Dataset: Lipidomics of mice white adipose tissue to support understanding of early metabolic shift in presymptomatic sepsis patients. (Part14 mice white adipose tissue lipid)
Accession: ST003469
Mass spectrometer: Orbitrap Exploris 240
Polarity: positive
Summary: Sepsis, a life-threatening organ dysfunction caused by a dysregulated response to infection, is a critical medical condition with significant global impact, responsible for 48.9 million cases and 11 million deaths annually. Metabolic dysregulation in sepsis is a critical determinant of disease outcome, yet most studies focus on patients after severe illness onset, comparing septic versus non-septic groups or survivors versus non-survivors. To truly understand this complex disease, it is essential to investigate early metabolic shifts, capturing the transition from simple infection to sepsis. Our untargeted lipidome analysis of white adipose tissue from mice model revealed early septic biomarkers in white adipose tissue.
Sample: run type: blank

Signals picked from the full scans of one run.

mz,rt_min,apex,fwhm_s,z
469.393,13.77,5.8e4,75,-
1035.681,13.77,5.2e4,8,-
521.829,13.78,8.0e4,12,-
703.546,13.78,7.8e4,18,-
725.533,13.78,7.6e4,7,-
701.859,13.78,7.0e4,12,-
617.385,13.78,5.8e4,10,2
985.232,13.78,5.6e4,5,-
327.008,13.78,4.8e4,13,-
534.284,13.78,4.7e4,4,-
742.619,13.80,1.1e5,11,-
425.363,13.80,1.0e5,25,-
698.593,13.80,8.9e4,22,-
736.629,13.80,8.6e4,17,-
687.507,13.80,8.5e4,5,-
711.521,13.80,6.4e4,8,-
636.556,13.80,6.0e4,17,-
1190.336,13.80,6.0e4,4,-
898.668,13.80,5.6e4,9,-
500.320,13.80,5.3e4,6,-
487.393,13.80,5.1e4,5,-
568.349,13.80,5.0e4,7,-
638.572,13.80,4.8e4,5,-
730.352,13.81,2.0e5,3,1
782.581,13.81,7.4e4,7,-
584.359,13.81,6.5e4,17,-
623.803,13.82,7.5e4,12,-
661.496,13.82,6.5e4,22,-
997.607,13.82,5.9e4,12,-
549.918,13.82,5.1e4,7,-
687.202,13.82,5.1e4,5,-
926.786,13.82,4.9e4,8,-
762.560,13.83,9.8e4,11,-
869.647,13.83,8.1e4,13,-
736.612,13.83,6.8e4,11,-
633.507,13.84,1.0e5,13,-
535.335,13.84,7.7e4,19,-
675.512,13.84,7.6e4,7,-
607.458,13.84,7.1e4,9,-
672.528,13.84,5.6e4,12,-
